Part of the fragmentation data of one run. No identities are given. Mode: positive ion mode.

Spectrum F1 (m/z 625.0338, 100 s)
peak_mz=475.9909 I=25,
peak_mz=477.9872 I=41,
peak_mz=540.0034 I=109,
peak_mz=558.0135 I=38,
peak_mz=622.0261 I=999,
peak_mz=623.0291 I=174

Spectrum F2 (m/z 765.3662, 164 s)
peak_mz=110.0708 I=198,
peak_mz=157.0972 I=47,
peak_mz=175.1193 I=62,
peak_mz=181.1075 I=53,
peak_mz=209.1028 I=88,
peak_mz=266.1226 I=41,
peak_mz=294.1214 I=33,
peak_mz=337.1967 I=172,
peak_mz=338.2005 I=42,
peak_mz=365.1901 I=148,
peak_mz=366.1958 I=33,
peak_mz=408.2366 I=66,
peak_mz=436.2285 I=123,
peak_mz=488.2798 I=53,
peak_mz=493.2464 I=34,
peak_mz=622.2955 I=37,
peak_mz=651.8005 I=172,
peak_mz=652.3077 I=82,
peak_mz=652.8095 I=58,
peak_mz=715.8331 I=45,
peak_mz=745.3785 I=61,
peak_mz=765.3663 I=999

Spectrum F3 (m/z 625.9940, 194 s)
peak_mz=393.9726 I=20,
peak_mz=477.9851 I=25,
peak_mz=478.9880 I=31,
peak_mz=540.0020 I=41,
peak_mz=541.0063 I=98,
peak_mz=559.0142 I=30,
peak_mz=622.0255 I=174,
peak_mz=623.0281 I=999,
peak_mz=624.0316 I=175

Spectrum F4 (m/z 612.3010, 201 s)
peak_mz=110.0692 I=372,
peak_mz=120.0787 I=373,
peak_mz=129.1021 I=92,
peak_mz=130.0822 I=98,
peak_mz=136.0740 I=254,
peak_mz=147.1107 I=167,
peak_mz=166.0619 I=79,
peak_mz=193.0976 I=68,
peak_mz=201.1219 I=104,
peak_mz=207.1207 I=74,
peak_mz=235.1159 I=245,
peak_mz=237.1217 I=999,
peak_mz=238.1242 I=131,
peak_mz=246.1740 I=90,
peak_mz=265.1174 I=289,
peak_mz=363.6977 I=69,
peak_mz=382.1454 I=70,
peak_mz=382.1814 I=72,
peak_mz=400.1603 I=73,
peak_mz=441.1914 I=68,
peak_mz=540.7399 I=73,
peak_mz=589.3263 I=108

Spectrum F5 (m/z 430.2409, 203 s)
peak_mz=99.0447 I=106,
peak_mz=102.0892 I=50,
peak_mz=115.0358 I=86,
peak_mz=123.1169 I=169,
peak_mz=159.0643 I=318,
peak_mz=176.0925 I=51,
peak_mz=216.1211 I=999,
peak_mz=217.1241 I=127,
peak_mz=242.1382 I=101,
peak_mz=430.2442 I=67

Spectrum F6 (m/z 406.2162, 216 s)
peak_mz=251.0742 I=94,
peak_mz=381.6933 I=121,
peak_mz=403.2082 I=94,
peak_mz=403.7071 I=332,
peak_mz=404.2029 I=107,
peak_mz=406.2161 I=999

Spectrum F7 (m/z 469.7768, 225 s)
peak_mz=89.0598 I=689,
peak_mz=129.0992 I=832,
peak_mz=133.0839 I=999,
peak_mz=177.1123 I=469,
peak_mz=196.0866 I=736,
peak_mz=207.0547 I=329,
peak_mz=218.1028 I=372,
peak_mz=251.0784 I=519,
peak_mz=277.0929 I=333,
peak_mz=447.2354 I=534,
peak_mz=447.7330 I=318

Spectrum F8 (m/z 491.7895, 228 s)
peak_mz=89.0577 I=407,
peak_mz=129.1012 I=999,
peak_mz=133.0839 I=798,
peak_mz=218.1013 I=402

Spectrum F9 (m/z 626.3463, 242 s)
peak_mz=89.0587 I=56,
peak_mz=133.0843 I=62,
peak_mz=177.1118 I=33,
peak_mz=394.9672 I=22,
peak_mz=456.9898 I=21,
peak_mz=476.9924 I=21,
peak_mz=478.9920 I=31,
peak_mz=540.0017 I=27,
peak_mz=541.0058 I=111,
peak_mz=542.0039 I=28,
peak_mz=559.0159 I=37,
peak_mz=622.0276 I=41,
peak_mz=623.0284 I=999,
peak_mz=623.3373 I=30,
peak_mz=623.8395 I=25,
peak_mz=624.0300 I=275,
peak_mz=626.3449 I=521

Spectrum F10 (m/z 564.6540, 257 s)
peak_mz=80.0541 I=173,
peak_mz=87.0443 I=60,
peak_mz=89.0589 I=510,
peak_mz=90.0629 I=75,
peak_mz=102.0671 I=184,
peak_mz=124.0804 I=259,
peak_mz=131.0657 I=70,
peak_mz=133.0848 I=999,
peak_mz=137.0621 I=151,
peak_mz=144.0767 I=405,
peak_mz=146.0940 I=78,
peak_mz=155.0990 I=90,
peak_mz=161.0648 I=92,
peak_mz=166.0885 I=248,
peak_mz=174.0722 I=94,
peak_mz=175.0901 I=58,
peak_mz=177.1107 I=550,
peak_mz=178.1129 I=79,
peak_mz=188.1019 I=150,
peak_mz=221.1377 I=197

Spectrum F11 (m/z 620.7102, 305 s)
peak_mz=89.0588 I=80,
peak_mz=102.0672 I=67,
peak_mz=124.0806 I=70,
peak_mz=133.0847 I=131,
peak_mz=177.1099 I=56,
peak_mz=289.9414 I=52,
peak_mz=291.9368 I=42,
peak_mz=331.9517 I=102,
peak_mz=351.9578 I=70,
peak_mz=353.9533 I=47,
peak_mz=393.9680 I=181,
peak_mz=395.9654 I=42,
peak_mz=413.9728 I=117,
peak_mz=415.9706 I=122,
peak_mz=455.9857 I=166,
peak_mz=457.9818 I=49,
peak_mz=475.9904 I=214,
peak_mz=477.9866 I=385,
peak_mz=540.0035 I=999,
peak_mz=541.0038 I=91,
peak_mz=558.0142 I=337,
peak_mz=559.0181 I=38

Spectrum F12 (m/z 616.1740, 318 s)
peak_mz=133.0846 I=8,
peak_mz=177.1148 I=11,
peak_mz=393.9673 I=8,
peak_mz=477.9933 I=10,
peak_mz=498.1466 I=12,
peak_mz=540.0042 I=17,
peak_mz=544.1588 I=8,
peak_mz=555.1628 I=27,
peak_mz=556.1688 I=8,
peak_mz=557.1600 I=363,
peak_mz=558.1647 I=125,
peak_mz=559.1660 I=20,
peak_mz=614.1788 I=67,
peak_mz=616.1738 I=999

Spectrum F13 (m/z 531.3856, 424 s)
peak_mz=475.2049 I=47,
peak_mz=531.3842 I=999

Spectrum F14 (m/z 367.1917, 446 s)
peak_mz=123.0121 I=41,
peak_mz=209.0457 I=36,
peak_mz=227.0574 I=57,
peak_mz=367.1927 I=999

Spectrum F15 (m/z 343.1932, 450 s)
peak_mz=71.9520 I=38,
peak_mz=110.9731 I=25,
peak_mz=128.9840 I=25,
peak_mz=151.0056 I=52,
peak_mz=165.0188 I=36,
peak_mz=175.0248 I=24,
peak_mz=201.0426 I=35,
peak_mz=211.0606 I=30,
peak_mz=229.0748 I=50,
peak_mz=241.0744 I=35,
peak_mz=337.2047 I=69,
peak_mz=343.1925 I=999

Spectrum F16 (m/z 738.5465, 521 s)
peak_mz=184.0729 I=83,
peak_mz=185.0748 I=12,
peak_mz=738.5452 I=999

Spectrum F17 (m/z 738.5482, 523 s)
peak_mz=184.0724 I=408,
peak_mz=185.0756 I=37,
peak_mz=738.5445 I=999

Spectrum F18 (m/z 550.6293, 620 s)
peak_mz=298.3469 I=20,
peak_mz=550.6254 I=999

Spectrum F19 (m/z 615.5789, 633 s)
peak_mz=158.9611 I=28,
peak_mz=615.5778 I=999

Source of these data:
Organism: Homo sapiens
Instrument: impact
Study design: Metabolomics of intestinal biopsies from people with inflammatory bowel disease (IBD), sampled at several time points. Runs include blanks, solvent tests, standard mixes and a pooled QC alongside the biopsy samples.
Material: intestinal biopsy
Clinical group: inflammatory bowel disease
MassIVE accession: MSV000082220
